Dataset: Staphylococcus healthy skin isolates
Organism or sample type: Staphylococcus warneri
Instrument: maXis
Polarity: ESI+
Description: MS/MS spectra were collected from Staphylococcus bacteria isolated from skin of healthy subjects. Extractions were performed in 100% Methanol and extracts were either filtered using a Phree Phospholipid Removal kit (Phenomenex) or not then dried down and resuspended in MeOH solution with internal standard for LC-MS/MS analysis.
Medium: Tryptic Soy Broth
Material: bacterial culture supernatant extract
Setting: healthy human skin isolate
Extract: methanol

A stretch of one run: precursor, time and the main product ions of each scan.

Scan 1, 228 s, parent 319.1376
# dominant [>50%]
319.138
# intermediate [10-50%]
149.109,218.119,231.122,277.120
# minor [<10%]
118.086,140.155,142.081,163.046,164.066,178.134,182.076,186.099,201.125,203.081,207.079,218.150,229.109,244.135,269.187,273.129,278.120

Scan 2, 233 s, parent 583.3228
# dominant [>50%]
360.189
# intermediate [10-50%]
229.153,263.138,264.141,361.192
# minor [<10%]
116.071,120.082,197.165,199.181,201.122,225.152,229.109,235.135,237.046,244.110,244.127,259.125,324.186,326.209,344.189,348.202,427.247

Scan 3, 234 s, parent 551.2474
# dominant [>50%]
229.155,230.116,245.123,326.206,551.248
# intermediate [10-50%]
167.092,170.071,185.164,200.134,211.143,213.073,215.140,244.132,247.125,251.147,261.122,323.100,326.177,348.691,420.161,473.287,474.285

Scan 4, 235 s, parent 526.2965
# dominant [>50%]
229.155,245.114
# intermediate [10-50%]
90.060,119.076,120.084,132.097,215.143,227.117,230.143,246.125,255.114,270.163,272.164,283.109,306.141,342.141,342.183,360.174,380.158,427.268,453.188,456.270

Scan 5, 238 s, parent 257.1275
# dominant [>50%]
213.133,257.126
# intermediate [10-50%]
115.073,163.070,197.127,198.110,211.125,214.134,235.044,239.131
# minor [<10%]
180.103,196.097,212.103,232.259,240.096,241.181

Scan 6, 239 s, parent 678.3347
# dominant [>50%]
183.149,326.211,678.334
# intermediate [10-50%]
130.063,211.143,212.088,229.154,230.146,240.048,245.122,258.057,325.140,326.139,327.212,353.134,354.134,563.272
# minor [<10%]
212.150,245.193,251.152,259.066,344.167

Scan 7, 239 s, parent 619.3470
# dominant [>50%]
229.154,230.109
# intermediate [10-50%]
120.080,169.135,172.068,217.134,218.128,227.920,244.125,245.127,246.123,260.147,261.161,263.134,271.113,326.211,344.182,370.183,393.194,427.220,540.006,583.323

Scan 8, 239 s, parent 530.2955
# dominant [>50%]
229.152
# intermediate [10-50%]
116.068,155.080,171.149,215.135,223.095,227.115,230.149,236.126,244.128,255.117,283.106,344.175,376.214,380.167,530.290
# minor [<10%]
117.071,186.099,309.148,316.060,341.183,416.673

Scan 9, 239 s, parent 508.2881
# dominant [>50%]
236.116,252.145,508.284
# intermediate [10-50%]
118.077,120.076,167.088,175.075,188.065,202.082,213.129,226.130,229.155,235.113,237.129,244.121,253.154,255.117,275.173,323.180,326.151,380.154,412.244

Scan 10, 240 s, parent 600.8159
# dominant [>50%]
229.152,383.225,411.217
# intermediate [10-50%]
116.071,183.150,215.113,215.137,230.154,233.129,244.125,245.120,252.136,261.125,294.150,312.156,326.203,344.181,351.183,365.213,412.222,473.286,575.297

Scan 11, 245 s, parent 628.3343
# dominant [>50%]
229.155
# intermediate [10-50%]
116.076,181.090,211.141,227.113,229.102,230.116,243.137,244.122,245.112,249.078,255.113,283.105,325.172,326.193,360.186,374.174,380.151,383.220,493.251,626.328,628.343

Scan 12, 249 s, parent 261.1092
# dominant [>50%]
261.106
# minor [<10%]
86.096,122.073,152.142,156.079,214.123,219.108,233.164,242.083

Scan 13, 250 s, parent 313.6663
# dominant [>50%]
116.069,273.133,301.129
# intermediate [10-50%]
160.049,200.166,206.057,207.055,274.139,277.219,302.134
# minor [<10%]
117.072,173.124,178.047,179.137,183.146,188.033,211.146,217.068,242.139,274.109,275.137,295.225

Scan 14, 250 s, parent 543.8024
# dominant [>50%]
116.070,207.113,229.152
# intermediate [10-50%]
91.054,167.093,196.086,207.083,215.091,215.138,247.155,273.095,286.173,308.193,331.141,337.155,337.227,350.154,421.160,455.282,475.259,507.520,541.350

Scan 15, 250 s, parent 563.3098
# dominant [>50%]
118.087,229.153,245.119,260.194,270.182,284.158,344.179
# intermediate [10-50%]
129.104,161.093,199.102,217.137,226.119,230.171,245.084,264.166,302.165,323.178,342.176,347.226,360.181,425.239,472.294

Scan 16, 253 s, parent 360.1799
# dominant [>50%]
270.149,360.185
# intermediate [10-50%]
103.041,155.079,168.085,182.091,214.082,224.142,230.118,235.103,236.076,236.119,245.125,258.133,258.149,264.134,271.151,282.149,296.160,298.145,299.155,300.152

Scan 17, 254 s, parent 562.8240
# dominant [>50%]
230.113
# intermediate [10-50%]
86.090,171.150,177.104,198.113,199.112,199.148,213.086,217.127,221.094,229.154,244.122,245.121,304.209,318.150,326.174,330.198,344.177,345.181,413.179,472.235,539.762

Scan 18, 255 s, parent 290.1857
# dominant [>50%]
290.184
# intermediate [10-50%]
110.078,111.073,116.073,175.035,177.127,178.128,179.122,215.107,223.138,235.206,242.117,248.135,252.150
# minor [<10%]
235.100,253.252,262.183

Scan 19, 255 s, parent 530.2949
# dominant [>50%]
229.148,530.296
# intermediate [10-50%]
116.068,117.103,127.085,183.133,197.115,213.091,217.139,239.074,248.109,251.128,258.085,283.104,284.127,300.130,302.157,321.196,364.063,377.203,380.149,528.297

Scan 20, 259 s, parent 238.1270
# dominant [>50%]
238.125
# minor [<10%]
150.037,153.048,194.097,208.075,222.101

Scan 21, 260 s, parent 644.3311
# dominant [>50%]
229.152
# intermediate [10-50%]
340.191,416.185,644.334
# minor [<10%]
183.149,211.149,213.119,229.069,229.106,230.160,241.117,244.134,245.121,255.113,257.158,283.104,360.192,380.154,388.195,418.168,493.242,624.340

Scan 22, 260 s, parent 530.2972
# dominant [>50%]
229.158,530.296
# intermediate [10-50%]
116.066,173.134,198.113,200.051,205.094,229.103,230.128,237.122,241.102,244.134,264.098,283.094,295.138,302.155,307.118,366.211,418.233,426.226,427.178,455.213

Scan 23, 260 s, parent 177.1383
# dominant [>50%]
177.136
# intermediate [10-50%]
112.075,162.118
# minor [<10%]
154.937

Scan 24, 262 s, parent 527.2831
# dominant [>50%]
200.071,229.155,299.139
# intermediate [10-50%]
129.100,155.089,169.119,173.096,188.035,201.070,211.140,217.120,223.157,230.128,230.159,271.137,272.151,273.030,300.143,314.125,337.070,413.704,499.273

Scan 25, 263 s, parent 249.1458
# dominant [>50%]
249.140
# intermediate [10-50%]
248.088,249.236

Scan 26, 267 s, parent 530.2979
# dominant [>50%]
229.151
# intermediate [10-50%]
116.066,118.082,133.087,136.076,179.118,183.142,211.102,216.100,243.134,244.122,256.037,268.120,302.146,303.146,306.074,307.173,326.214,410.243,423.170,450.232,453.101

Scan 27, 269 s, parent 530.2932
# dominant [>50%]
229.157,530.290
# intermediate [10-50%]
87.048,116.061,120.084,169.129,183.132,230.134,230.155,238.097,238.124,261.117,266.123,283.109,294.171,318.180,353.141,400.184,449.217,471.292,524.198,527.247

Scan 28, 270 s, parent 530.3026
# dominant [>50%]
229.152,530.298
# intermediate [10-50%]
86.094,131.071,155.084,183.145,190.063,205.087,206.093,223.161,230.110,237.159,245.102,263.140,274.144,284.143,308.203,341.262,372.232,376.215,424.268,480.171

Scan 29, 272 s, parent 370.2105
# dominant [>50%]
229.154,273.131,301.129
# intermediate [10-50%]
160.051,178.062,183.152,206.059,230.154,274.134
# minor [<10%]
86.100,116.073,161.056,188.041,194.935,211.143,212.136,231.152,248.881,302.116,303.123,324.118,361.207

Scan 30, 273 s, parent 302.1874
# dominant [>50%]
302.183
# intermediate [10-50%]
179.155,258.203
# minor [<10%]
107.063,136.122,170.078,189.104,211.034,243.166,256.174,256.252,257.184,258.158,259.192,278.048,283.224,284.186

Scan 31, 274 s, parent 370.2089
# dominant [>50%]
229.155,273.136,301.132
# intermediate [10-50%]
86.099,132.106,160.047,178.057,229.126,274.134,302.116
# minor [<10%]
106.048,183.106,183.132,188.047,206.060,227.111,229.029,253.138,258.074,269.063,269.099,325.163

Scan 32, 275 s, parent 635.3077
# dominant [>50%]
357.176,520.247,635.311
# intermediate [10-50%]
89.064,136.069,212.103,213.128,229.152,231.113,233.125,243.116,245.119,269.051,278.128,357.144,358.196,359.102,492.242,521.265,523.238,618.120,633.296

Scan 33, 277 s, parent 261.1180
# dominant [>50%]
261.116
# intermediate [10-50%]
136.075,164.982,200.172,219.110,239.022,245.078

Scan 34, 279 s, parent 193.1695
# dominant [>50%]
193.168
# minor [<10%]
137.111

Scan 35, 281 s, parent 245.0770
# dominant [>50%]
121.067,121.088,171.064
# intermediate [10-50%]
203.042

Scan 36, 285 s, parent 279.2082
# dominant [>50%]
261.193
# intermediate [10-50%]
105.071,116.045,155.076,191.088,199.012,232.129,233.083,233.201,262.198,277.179
# minor [<10%]
201.048,206.092,222.080,250.080

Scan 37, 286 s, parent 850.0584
# dominant [>50%]
808.003
# intermediate [10-50%]
248.917,808.996,850.055
# minor [<10%]
209.101,232.889,236.951,240.031,244.154,247.943,276.273,284.138,319.933,336.238,378.182,489.974,523.960,607.302,655.976,675.998,694.011,696.974

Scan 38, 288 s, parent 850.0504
# dominant [>50%]
808.001
# intermediate [10-50%]
234.059,592.037,675.993,807.821,807.928,808.993,850.041
# minor [<10%]
120.081,157.098,203.123,230.111,266.121,285.107,295.945,299.922,319.933,339.939,340.946,452.916,467.924,635.978

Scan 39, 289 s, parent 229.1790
# dominant [>50%]
181.097,211.104
# intermediate [10-50%]
95.083,97.102,123.109,141.108,175.141,182.045,183.115,184.163,195.051,209.034,211.159,213.109
# minor [<10%]
224.951

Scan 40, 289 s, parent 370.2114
# dominant [>50%]
229.155,273.132
# intermediate [10-50%]
132.102,142.945,166.125,174.095,188.039,200.975,206.057,211.156,226.159,230.156,232.123,251.156,274.145,278.223,282.161,297.211,301.128,323.046,328.189,349.024

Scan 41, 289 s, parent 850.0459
# dominant [>50%]
808.000
# intermediate [10-50%]
807.886,807.946,809.014,850.054
# minor [<10%]
157.135,183.155,227.103,227.920,250.910,304.881,318.922,341.179,348.984,461.990,471.984,494.164,540.225,563.972,579.110,645.190,655.991

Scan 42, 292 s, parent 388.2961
# dominant [>50%]
388.292
# intermediate [10-50%]
116.067,226.158,234.077,235.206,342.183,355.158,372.216,386.310
# minor [<10%]
202.124,225.128,235.055,257.108,260.219,277.182,286.183,311.175,315.182,344.256,370.290,371.218

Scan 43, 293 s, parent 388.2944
# dominant [>50%]
388.300
# intermediate [10-50%]
140.062,173.124,189.066,190.053,204.167,243.151,260.238,272.151,276.223,306.254,330.059,343.306,348.104,353.253,364.985,370.288
# minor [<10%]
191.110,274.867,373.109

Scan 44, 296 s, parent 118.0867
# dominant [>50%]
118.086
# minor [<10%]
89.079

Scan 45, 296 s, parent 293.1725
# dominant [>50%]
293.171
# intermediate [10-50%]
277.221
# minor [<10%]
87.025,163.120,167.162,206.122,215.147,271.166,291.176

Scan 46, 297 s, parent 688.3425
# dominant [>50%]
211.146,326.206,335.150,363.141
# intermediate [10-50%]
183.149,229.149,250.057,268.071,327.208,336.158,365.144,460.193,545.290,573.276,574.281
# minor [<10%]
116.065,212.141,217.125,245.109,328.217,351.270,364.145

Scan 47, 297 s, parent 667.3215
# dominant [>50%]
264.112,292.104
# intermediate [10-50%]
293.107
# minor [<10%]
167.061,169.100,185.077,214.061,215.144,230.156,234.084,250.182,261.157,265.027,265.116,266.124,288.015,291.894,312.129,360.174,487.190,625.994,652.379

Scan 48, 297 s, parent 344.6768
# dominant [>50%]
116.071,335.148
# intermediate [10-50%]
117.076,132.101,183.153,211.148,222.154,223.158,229.150,231.122,242.160,267.083,268.070,336.152
# minor [<10%]
105.028,150.051,215.001,226.120,234.162,260.115,268.022,287.196

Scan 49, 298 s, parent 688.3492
# dominant [>50%]
183.149,211.145,268.068,326.210,335.147,363.145
# intermediate [10-50%]
103.076,116.069,229.157,239.095,250.031,250.060,269.071,327.212,330.178,360.118,364.161,460.191,573.231,573.278,574.291,688.347

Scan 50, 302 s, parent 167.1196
# dominant [>50%]
120.079,131.041,143.995
# intermediate [10-50%]
84.964

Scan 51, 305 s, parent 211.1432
# dominant [>50%]
211.140
# intermediate [10-50%]
86.089,97.990,165.966,183.152
# minor [<10%]
105.042,114.089,167.150,184.148,195.107

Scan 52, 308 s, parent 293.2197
# dominant [>50%]
293.224
# intermediate [10-50%]
275.211
# minor [<10%]
121.104,139.109,149.026,161.113,166.080,191.092,195.171,203.110,208.089,221.114,231.060,233.122,236.149,239.124,247.220,249.236,251.156,265.071,276.228,277.170

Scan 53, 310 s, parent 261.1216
# dominant [>50%]
243.195
# intermediate [10-50%]
83.078,93.071,131.104,197.110,243.162
# minor [<10%]
116.079,136.074,164.917,189.164,197.161,197.195,213.988,219.115,225.177,239.027,244.172,244.194

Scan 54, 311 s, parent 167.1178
# dominant [>50%]
167.115
# intermediate [10-50%]
107.046,120.059,120.075,124.071,124.090,136.055,143.996,149.099,162.012
# minor [<10%]
97.100

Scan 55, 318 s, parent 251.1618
# dominant [>50%]
251.160
# intermediate [10-50%]
159.026,195.096,235.109
# minor [<10%]
228.997

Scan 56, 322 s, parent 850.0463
# dominant [>50%]
807.999
# intermediate [10-50%]
675.968,808.974,809.025
# minor [<10%]
185.124,227.929,228.911,243.114,245.128,248.917,265.005,266.934,274.952,304.923,321.934,344.889,359.972,367.238,381.966,519.081,564.952,807.882

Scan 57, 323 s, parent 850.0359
# dominant [>50%]
807.999
# intermediate [10-50%]
675.987,807.864,808.994,850.046
# minor [<10%]
214.970,225.923,245.932,248.919,267.992,271.931,299.933,347.969,431.951,514.904,523.956,544.960,655.972,765.967,782.781,807.924,808.774

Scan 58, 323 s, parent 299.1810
# dominant [>50%]
299.179
# intermediate [10-50%]
83.085,107.085,152.128,211.025,211.107,239.210,257.248,258.243
# minor [<10%]
279.166

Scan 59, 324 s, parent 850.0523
# dominant [>50%]
808.002
# intermediate [10-50%]
809.017,850.046
# minor [<10%]
129.096,175.989,183.149,239.995,241.951,282.163,299.930,319.932,338.101,341.179,354.202,357.966,451.955,471.970,584.256,660.414,675.961,676.005,790.926

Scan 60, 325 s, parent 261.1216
# dominant [>50%]
261.125
# intermediate [10-50%]
157.101,206.199,219.105,239.013,243.175,245.003
# minor [<10%]
219.147
